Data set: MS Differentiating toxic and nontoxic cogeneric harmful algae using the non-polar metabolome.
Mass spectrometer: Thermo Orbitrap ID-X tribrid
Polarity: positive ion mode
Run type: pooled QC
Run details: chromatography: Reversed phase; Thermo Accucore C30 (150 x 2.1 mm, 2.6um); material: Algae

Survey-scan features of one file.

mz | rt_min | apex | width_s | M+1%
674.536 | 3.08 | 7.2e5 | 12 | -
737.472 | 3.08 | 5.7e5 | 2 | -
788.531 | 3.09 | 4.7e6 | 4 | 53
1066.652 | 3.09 | 3.0e6 | 4 | 57
338.342 | 3.09 | 1.7e6 | 6 | 25
868.570 | 3.09 | 1.2e6 | 2 | 76
793.486 | 3.09 | 1.0e6 | 3 | -
742.583 | 3.09 | 8.6e5 | 4 | -
675.676 | 3.09 | 7.8e5 | 4 | -
660.505 | 3.09 | 7.2e5 | 3 | -
651.460 | 3.09 | 6.2e5 | 6 | -
724.534 | 3.10 | 4.4e6 | 3 | 36
682.526 | 3.10 | 1.6e6 | 6 | -
822.609 | 3.10 | 7.7e5 | 2 | -
667.455 | 3.10 | 6.6e5 | 8 | -
676.680 | 3.10 | 5.6e5 | 3 | -
708.562 | 3.11 | 2.1e6 | 4 | 54
333.242 | 3.11 | 6.1e5 | 5 | -
884.625 | 3.12 | 9.9e5 | 3 | -
1616.014 | 3.12 | 2.5e6 | 3 | 114
938.672 | 3.12 | 6.1e5 | 7 | -
898.640 | 3.12 | 5.7e5 | 3 | 67
841.546 | 3.12 | 5.7e5 | 4 | -
635.467 | 3.13 | 2.5e6 | 3 | 43
1439.022 | 3.13 | 2.4e6 | 3 | 84
622.525 | 3.13 | 2.2e6 | 3 | 29
760.573 | 3.13 | 1.5e6 | 4 | 51
173.448 | 3.13 | 1.2e6 | 5 | -
784.572 | 3.13 | 5.8e5 | 6 | 75
670.468 | 3.14 | 1.8e6 | 4 | 45
642.473 | 3.14 | 1.1e6 | 10 | 65
740.546 | 3.14 | 7.4e5 | 6 | -
610.447 | 3.15 | 2.2e6 | 4 | 34
826.546 | 3.15 | 1.5e6 | 3 | 53
1028.631 | 3.15 | 9.1e5 | 3 | 52
698.499 | 3.15 | 7.9e5 | 4 | 39
832.524 | 3.16 | 3.5e6 | 4 | 46
876.656 | 3.16 | 1.8e6 | 4 | 58
730.583 | 3.16 | 1.0e6 | 3 | 46
760.513 | 3.16 | 5.9e5 | 4 | -
832.593 | 3.17 | 3.0e6 | 4 | 47
605.420 | 3.17 | 2.5e6 | 4 | 50
817.602 | 3.17 | 1.8e6 | 6 | -
870.588 | 3.17 | 1.7e6 | 4 | 57
587.410 | 3.17 | 1.6e6 | 3 | 30
830.614 | 3.17 | 1.6e6 | 9 | -
930.646 | 3.17 | 1.4e6 | 3 | 40
787.464 | 3.17 | 1.3e6 | 3 | 48
331.227 | 3.17 | 1.2e6 | 4 | 24
649.458 | 3.17 | 9.7e5 | 3 | -
616.515 | 3.17 | 8.8e5 | 3 | 49
843.502 | 3.17 | 8.5e5 | 3 | 47
598.447 | 3.17 | 7.3e5 | 4 | 43
582.546 | 3.17 | 7.1e5 | 6 | -
383.400 | 3.17 | 6.3e5 | 3 | -
810.540 | 3.17 | 6.0e5 | 3 | 52
798.588 | 3.17 | 5.7e5 | 6 | 57
591.441 | 3.17 | 5.7e5 | 4 | -
906.538 | 3.18 | 2.6e6 | 3 | 61
405.213 | 3.18 | 6.9e5 | 7 | -
1231.815 | 3.18 | 5.7e5 | 3 | 108
812.604 | 3.19 | 2.3e6 | 4 | 58
664.536 | 3.19 | 2.2e6 | 3 | 41
638.499 | 3.19 | 1.1e6 | 3 | 29
841.579 | 3.19 | 9.0e5 | 6 | -
814.583 | 3.20 | 2.2e6 | 4 | 53
818.578 | 3.20 | 1.9e6 | 3 | 45
670.504 | 3.20 | 1.2e6 | 7 | 39
1116.668 | 3.20 | 7.0e5 | 5 | -
611.467 | 3.20 | 6.9e5 | 4 | 52
976.664 | 3.20 | 6.8e5 | 4 | 77
860.625 | 3.20 | 6.5e5 | 7 | -
664.515 | 3.20 | 5.9e5 | 6 | -
652.515 | 3.20 | 5.6e5 | 3 | -
878.282 | 3.21 | 1.6e6 | 3 | 70
738.515 | 3.21 | 1.6e6 | 4 | 41
1021.592 | 3.22 | 7.8e5 | 3 | 58
728.567 | 3.23 | 1.6e6 | 6 | 50
1766.181 | 3.24 | 8.7e5 | 2 | -
865.322 | 3.24 | 6.1e5 | 3 | -
879.978 | 3.24 | 5.9e5 | 3 | -
578.499 | 3.25 | 3.4e6 | 3 | 41
856.558 | 3.25 | 3.0e6 | 3 | 42
620.492 | 3.25 | 3.0e6 | 4 | 35
905.602 | 3.25 | 3.0e6 | 3 | 31
838.619 | 3.25 | 1.7e6 | 3 | 57
904.599 | 3.26 | 3.1e6 | 3 | -
377.284 | 3.26 | 1.2e6 | 3 | -
831.618 | 3.26 | 8.3e5 | 10 | -
600.484 | 3.27 | 1.8e6 | 5 | 29
810.529 | 3.27 | 1.1e6 | 6 | -
674.520 | 3.28 | 2.3e6 | 4 | 43
173.448 | 3.29 | 2.0e6 | 5 | -
778.714 | 3.29 | 1.1e6 | 4 | -
1595.101 | 3.29 | 6.3e5 | 2 | 149
779.729 | 3.29 | 6.1e5 | 4 | -
746.557 | 3.30 | 3.5e6 | 4 | 39
1566.120 | 3.30 | 1.7e6 | 3 | 88
766.504 | 3.30 | 1.0e6 | 4 | -
620.510 | 3.30 | 9.6e5 | 4 | -
716.546 | 3.30 | 8.4e5 | 5 | -
754.563 | 3.30 | 8.3e5 | 5 | -
1850.888 | 3.30 | 6.9e5 | 7 | -
868.672 | 3.30 | 5.7e5 | 4 | -
1425.007 | 3.31 | 3.0e6 | 4 | 95
808.524 | 3.31 | 2.4e6 | 3 | 42
607.436 | 3.31 | 2.0e6 | 4 | -
173.449 | 3.31 | 1.8e6 | 3 | -
612.462 | 3.31 | 1.7e6 | 4 | 51
741.550 | 3.31 | 8.2e5 | 5 | -
653.442 | 3.31 | 5.6e5 | 5 | -
686.182 | 3.32 | 2.5e6 | 6 | 64
589.425 | 3.32 | 9.1e5 | 3 | -
858.540 | 3.32 | 8.5e5 | 6 | -
1400.983 | 3.33 | 1.8e6 | 3 | 110
862.542 | 3.33 | 7.8e5 | 3 | -
845.518 | 3.33 | 6.6e5 | 5 | -
716.567 | 3.34 | 2.2e6 | 4 | -
740.546 | 3.34 | 2.2e6 | 5 | -
698.499 | 3.34 | 1.6e6 | 4 | 46
636.520 | 3.34 | 1.1e6 | 3 | 47
855.594 | 3.34 | 1.1e6 | 3 | 53
465.514 | 3.34 | 1.0e6 | 6 | -
878.570 | 3.34 | 3.5e6 | 3 | 59
652.494 | 3.34 | 2.4e6 | 4 | 52
740.531 | 3.34 | 1.9e6 | 4 | 48
736.513 | 3.34 | 1.9e6 | 4 | 51
816.598 | 3.34 | 1.4e6 | 4 | 48
804.598 | 3.34 | 9.4e5 | 2 | 71
762.531 | 3.34 | 8.9e5 | 4 | 53
636.462 | 3.34 | 5.9e5 | 3 | -
629.418 | 3.35 | 3.0e6 | 3 | 51
816.562 | 3.35 | 2.9e6 | 4 | 48
640.515 | 3.35 | 2.1e6 | 4 | 31
834.540 | 3.35 | 1.3e6 | 3 | 39
903.667 | 3.36 | 4.4e6 | 4 | 68
447.347 | 3.36 | 1.6e6 | 11 | 29
492.405 | 3.36 | 1.2e6 | 8 | 34
668.546 | 3.36 | 7.7e5 | 3 | 43
928.599 | 3.36 | 7.4e5 | 4 | 71
684.541 | 3.36 | 7.4e5 | 6 | 45
645.470 | 3.36 | 7.1e5 | 3 | 33
821.517 | 3.36 | 6.8e5 | 3 | 79
469.329 | 3.36 | 6.0e5 | 3 | 35
534.452 | 3.36 | 5.7e5 | 4 | -
798.588 | 3.37 | 3.2e6 | 7 | 54
824.646 | 3.37 | 1.2e6 | 3 | 49
712.572 | 3.37 | 1.1e6 | 4 | 34
590.445 | 3.37 | 1.0e6 | 4 | 47
836.604 | 3.37 | 6.3e5 | 3 | -
405.213 | 3.37 | 6.2e5 | 10 | -
754.619 | 3.38 | 5.7e5 | 6 | 63
954.615 | 3.39 | 8.3e5 | 4 | 63
865.579 | 3.40 | 1.3e6 | 4 | -
562.504 | 3.40 | 6.3e5 | 3 | 46
442.473 | 3.41 | 3.7e6 | 5 | 42
419.397 | 3.41 | 3.5e6 | 4 | 29
470.504 | 3.41 | 2.5e6 | 4 | 25
441.453 | 3.41 | 2.1e6 | 4 | 31
880.928 | 3.41 | 1.6e6 | 3 | 50
811.497 | 3.41 | 1.2e6 | 4 | -
512.551 | 3.41 | 8.2e5 | 3 | 33
455.468 | 3.41 | 7.6e5 | 4 | 28
539.428 | 3.41 | 5.7e5 | 4 | -
815.805 | 3.42 | 2.5e6 | 4 | 64
843.755 | 3.42 | 1.8e6 | 5 | 59
748.572 | 3.42 | 1.6e6 | 6 | 52
859.539 | 3.42 | 1.4e6 | 4 | 44
787.693 | 3.42 | 1.3e6 | 6 | 52
1212.213 | 3.42 | 9.7e5 | 4 | 118
629.475 | 3.42 | 6.5e5 | 6 | 45
835.641 | 3.42 | 6.2e5 | 3 | 46
843.646 | 3.42 | 6.0e5 | 4 | 51
746.535 | 3.42 | 5.8e5 | 6 | 52
1256.736 | 3.43 | 9.4e5 | 5 | 77
616.461 | 3.44 | 1.3e6 | 4 | 35
770.614 | 3.45 | 2.1e6 | 4 | 49
576.483 | 3.45 | 5.9e5 | 4 | 47
760.201 | 3.45 | 8.6e5 | 3 | 38
871.533 | 3.45 | 7.7e5 | 3 | 55
436.342 | 3.45 | 7.2e5 | 6 | 38
857.625 | 3.45 | 7.1e5 | 4 | 50
814.619 | 3.45 | 7.0e5 | 3 | -
628.551 | 3.45 | 6.8e5 | 4 | 45
832.557 | 3.45 | 6.1e5 | 5 | -
603.460 | 3.45 | 6.0e5 | 3 | 33
780.620 | 3.46 | 1.6e6 | 4 | 44
631.433 | 3.46 | 1.6e6 | 3 | 37
670.504 | 3.46 | 9.9e5 | 4 | 53
1005.859 | 3.46 | 6.5e5 | 2 | 58
866.578 | 3.47 | 4.6e6 | 3 | 53
654.509 | 3.47 | 3.5e6 | 3 | 44
760.573 | 3.47 | 1.9e6 | 3 | 50
853.579 | 3.47 | 1.4e6 | 4 | -
780.599 | 3.47 | 1.2e6 | 4 | 50
655.433 | 3.47 | 1.1e6 | 4 | 37
642.473 | 3.47 | 1.1e6 | 4 | 38
591.441 | 3.47 | 5.7e5 | 2 | 32
581.478 | 3.48 | 1.2e6 | 4 | 36
744.520 | 3.48 | 1.1e6 | 3 | 49
609.451 | 3.48 | 1.0e6 | 4 | 44
371.316 | 3.48 | 8.7e5 | 9 | -
943.662 | 3.48 | 6.7e5 | 4 | 72
856.630 | 3.48 | 6.3e5 | 3 | -
638.478 | 3.49 | 2.6e6 | 3 | 39
724.573 | 3.49 | 1.4e6 | 4 | 55
899.672 | 3.49 | 1.0e6 | 4 | 65
605.477 | 3.49 | 1.0e6 | 7 | 43
624.462 | 3.49 | 7.7e5 | 4 | 45
615.441 | 3.49 | 5.7e5 | 3 | 51
1585.068 | 3.50 | 4.0e6 | 3 | 98
922.677 | 3.50 | 2.7e6 | 4 | 64
789.479 | 3.50 | 2.4e6 | 6 | 48
787.523 | 3.50 | 2.3e6 | 4 | 28
1551.015 | 3.50 | 2.3e6 | 4 | 109
572.467 | 3.50 | 1.9e6 | 4 | 44
718.562 | 3.50 | 1.8e6 | 6 | 42
812.556 | 3.50 | 1.8e6 | 5 | 46
837.584 | 3.50 | 1.7e6 | 6 | 72
598.504 | 3.50 | 1.6e6 | 4 | 45
1568.041 | 3.50 | 1.5e6 | 4 | 110
1585.569 | 3.50 | 1.4e6 | 3 | 290
633.452 | 3.50 | 1.2e6 | 3 | 34
698.557 | 3.50 | 1.0e6 | 5 | 40
938.672 | 3.50 | 9.4e5 | 5 | 73
1977.826 | 3.50 | 7.3e5 | 2 | 30
854.602 | 3.50 | 6.6e5 | 5 | 49
523.472 | 3.50 | 6.2e5 | 4 | 40
868.618 | 3.50 | 6.0e5 | 4 | 41
876.656 | 3.50 | 6.0e5 | 4 | 51
1416.969 | 3.50 | 5.9e5 | 3 | 109
646.505 | 3.51 | 6.1e5 | 5 | -
766.547 | 3.52 | 3.2e6 | 4 | 46
835.568 | 3.52 | 1.3e6 | 7 | 42
812.604 | 3.52 | 9.8e5 | 6 | 80
716.546 | 3.53 | 1.5e6 | 5 | 44
744.578 | 3.53 | 5.9e5 | 4 | 63
792.562 | 3.54 | 1.7e6 | 4 | -
674.536 | 3.54 | 1.2e6 | 4 | 43
622.504 | 3.55 | 2.2e6 | 4 | 42
702.567 | 3.55 | 6.4e5 | 7 | 47
930.615 | 3.56 | 1.4e6 | 4 | 50
736.594 | 3.57 | 1.0e6 | 4 | -
843.581 | 3.57 | 8.0e5 | 4 | -
1099.639 | 3.57 | 1.0e6 | 3 | 85
656.521 | 3.57 | 1.0e6 | 4 | -
639.494 | 3.57 | 9.8e5 | 3 | 31
770.593 | 3.57 | 9.3e5 | 4 | -
173.448 | 3.58 | 1.8e6 | 5 | -
762.528 | 3.58 | 1.3e6 | 5 | 64
812.604 | 3.58 | 1.2e6 | 4 | -
808.050 | 3.58 | 8.3e5 | 4 | -
491.450 | 3.58 | 7.1e5 | 3 | -
807.574 | 3.59 | 4.5e6 | 4 | 46
842.578 | 3.59 | 1.0e6 | 4 | -
821.270 | 3.59 | 7.2e5 | 5 | -
750.528 | 3.59 | 7.0e5 | 4 | -
614.478 | 3.59 | 6.0e5 | 5 | -
920.661 | 3.60 | 1.3e6 | 5 | 56
956.630 | 3.60 | 9.1e5 | 3 | -
953.301 | 3.60 | 8.3e5 | 4 | 58
609.451 | 3.60 | 8.0e5 | 6 | -
335.258 | 3.60 | 6.0e5 | 3 | -
883.533 | 3.61 | 7.8e5 | 4 | 44
631.433 | 3.62 | 2.4e6 | 4 | 44
490.447 | 3.62 | 1.5e6 | 4 | -
700.551 | 3.62 | 7.9e5 | 6 | -
747.502 | 3.63 | 3.5e6 | 4 | 47
654.509 | 3.63 | 1.9e6 | 4 | 46
952.301 | 3.63 | 1.1e6 | 5 | -
905.515 | 3.63 | 6.9e5 | 4 | -
632.528 | 3.64 | 3.6e6 | 3 | 46
889.576 | 3.64 | 1.2e6 | 5 | 44
618.513 | 3.65 | 4.6e6 | 4 | 47
756.599 | 3.65 | 4.3e6 | 4 | 52
553.390 | 3.65 | 2.6e6 | 4 | 39
1495.084 | 3.65 | 1.4e6 | 3 | 96
748.549 | 3.65 | 1.4e6 | 3 | 46
604.461 | 3.65 | 1.1e6 | 4 | 62
635.510 | 3.65 | 7.6e5 | 2 | -
674.536 | 3.65 | 7.2e5 | 10 | -
423.431 | 3.65 | 6.9e5 | 10 | -
939.511 | 3.65 | 6.3e5 | 4 | 53
695.486 | 3.65 | 5.7e5 | 5 | -
966.682 | 3.66 | 3.7e6 | 3 | 70
698.499 | 3.66 | 1.8e6 | 4 | 46
635.467 | 3.66 | 1.4e6 | 4 | 34
768.578 | 3.66 | 1.2e6 | 4 | 49
726.531 | 3.66 | 1.0e6 | 4 | 53
800.603 | 3.66 | 9.6e5 | 2 | -
782.593 | 3.66 | 5.7e5 | 4 | -
569.385 | 3.67 | 3.7e6 | 4 | 34
786.625 | 3.67 | 1.5e6 | 4 | 68
1203.844 | 3.67 | 1.1e6 | 3 | 91
849.583 | 3.67 | 6.1e5 | 6 | 64
886.571 | 3.67 | 5.5e5 | 4 | 54
680.525 | 3.68 | 4.8e6 | 4 | 50
648.523 | 3.68 | 1.3e6 | 4 | 40
547.403 | 3.68 | 6.7e5 | 4 | -
851.599 | 3.68 | 6.3e5 | 6 | -
634.508 | 3.68 | 3.5e6 | 4 | 32
740.604 | 3.68 | 7.6e5 | 5 | 50
1315.909 | 3.68 | 7.3e5 | 4 | 101
1232.736 | 3.68 | 6.5e5 | 5 | 64
940.687 | 3.69 | 1.1e6 | 6 | 51
692.567 | 3.69 | 1.0e6 | 4 | 45
956.630 | 3.69 | 8.6e5 | 4 | 63
1227.844 | 3.69 | 8.3e5 | 3 | 81
669.449 | 3.69 | 7.1e5 | 4 | 45
692.525 | 3.69 | 6.7e5 | 3 | 57
914.620 | 3.69 | 5.9e5 | 6 | 58
865.638 | 3.69 | 5.6e5 | 4 | -
659.467 | 3.70 | 1.4e6 | 4 | 41
703.505 | 3.70 | 1.2e6 | 5 | 30
411.431 | 3.70 | 8.1e5 | 4 | 29
640.588 | 3.70 | 6.3e5 | 4 | 57
858.645 | 3.71 | 1.8e6 | 8 | 60
697.423 | 3.71 | 1.0e6 | 4 | 51
641.457 | 3.71 | 8.0e5 | 4 | 50
1339.909 | 3.72 | 1.6e6 | 4 | 91
788.233 | 3.72 | 1.4e6 | 6 | 51
924.692 | 3.72 | 1.3e6 | 7 | 64
1149.654 | 3.72 | 1.3e6 | 4 | 69
821.589 | 3.72 | 1.3e6 | 4 | -
478.389 | 3.72 | 8.2e5 | 7 | 33
798.588 | 3.73 | 3.0e6 | 8 | 65
812.544 | 3.73 | 1.0e6 | 4 | 54
436.342 | 3.73 | 8.8e5 | 8 | -
771.502 | 3.74 | 5.7e5 | 4 | 46
625.444 | 3.75 | 5.6e5 | 3 | -
1044.668 | 3.76 | 1.5e6 | 4 | 57
717.526 | 3.76 | 1.4e6 | 4 | 55
766.547 | 3.76 | 1.3e6 | 5 | 56
838.619 | 3.76 | 1.0e6 | 4 | 68
866.651 | 3.76 | 5.6e5 | 3 | 64
797.518 | 3.77 | 9.2e5 | 4 | 49
700.234 | 3.77 | 5.7e5 | 3 | -
656.525 | 3.78 | 3.8e6 | 2 | 45
792.563 | 3.78 | 2.3e6 | 5 | 48
653.510 | 3.78 | 1.8e6 | 4 | 41
937.586 | 3.78 | 1.4e6 | 3 | 60
627.460 | 3.78 | 8.0e5 | 3 | -
636.520 | 3.78 | 7.8e5 | 4 | 48
907.558 | 3.78 | 7.7e5 | 4 | 66
650.536 | 3.78 | 5.9e5 | 4 | 44
611.467 | 3.79 | 1.7e6 | 4 | 46
842.650 | 3.79 | 1.3e6 | 3 | 45
1243.908 | 3.79 | 1.2e6 | 2 | 71
670.537 | 3.79 | 1.1e6 | 5 | 56
712.572 | 3.79 | 5.9e5 | 3 | -
1075.638 | 3.79 | 5.8e5 | 2 | -
1433.044 | 3.80 | 1.3e6 | 2 | 93
593.456 | 3.80 | 7.8e5 | 4 | -
834.564 | 3.80 | 6.7e5 | 3 | 36
881.610 | 3.80 | 3.4e6 | 4 | 45
564.619 | 3.80 | 6.0e5 | 2 | -
576.462 | 3.81 | 2.9e6 | 5 | 49
1623.184 | 3.81 | 2.3e6 | 6 | -
622.504 | 3.81 | 8.2e5 | 3 | -
640.493 | 3.81 | 7.8e5 | 3 | -
687.534 | 3.82 | 1.2e6 | 4 | -
813.195 | 3.83 | 6.2e5 | 6 | -
738.528 | 3.84 | 2.8e6 | 4 | 37
173.449 | 3.84 | 2.6e6 | 5 | -
794.203 | 3.84 | 1.7e6 | 6 | -
1609.184 | 3.84 | 1.5e6 | 6 | -
808.098 | 3.84 | 1.1e6 | 6 | -
795.191 | 3.84 | 8.6e5 | 6 | -
1613.197 | 3.84 | 6.6e5 | 5 | -
692.531 | 3.85 | 3.9e6 | 5 | 34
1622.181 | 3.85 | 2.2e6 | 5 | -
200.276 | 3.85 | 6.3e5 | 6 | -
807.083 | 3.86 | 1.7e6 | 6 | -
173.448 | 3.86 | 1.7e6 | 7 | -
1501.172 | 3.86 | 1.4e6 | 2 | -
1605.215 | 3.86 | 1.2e6 | 4 | -
1611.691 | 3.86 | 1.0e6 | 4 | 107
1624.188 | 3.86 | 1.0e6 | 6 | -
200.277 | 3.86 | 6.2e5 | 7 | -
764.544 | 3.87 | 2.6e6 | 4 | 38
824.592 | 3.87 | 2.0e6 | 3 | -
1850.901 | 3.87 | 7.1e5 | 7 | -
1481.069 | 3.88 | 2.3e6 | 4 | 124
1610.188 | 3.88 | 1.9e6 | 6 | 58
602.478 | 3.88 | 1.4e6 | 7 | 59
698.499 | 3.89 | 4.7e6 | 4 | 58
396.420 | 3.89 | 2.7e6 | 5 | -
744.599 | 3.89 | 1.4e6 | 4 | -
643.472 | 3.89 | 1.1e6 | 3 | -
575.503 | 3.89 | 8.2e5 | 3 | -
1484.064 | 3.90 | 2.6e6 | 2 | 41
928.636 | 3.90 | 1.5e6 | 3 | -
728.567 | 3.90 | 1.3e6 | 3 | -
333.242 | 3.90 | 1.1e6 | 4 | -
446.420 | 3.90 | 7.1e5 | 2 | -
661.483 | 3.91 | 2.7e6 | 4 | 53
768.578 | 3.91 | 2.5e6 | 3 | 42
690.509 | 3.91 | 3.4e6 | 4 | 47
573.488 | 3.91 | 1.9e6 | 4 | 39
726.531 | 3.91 | 1.8e6 | 4 | 50
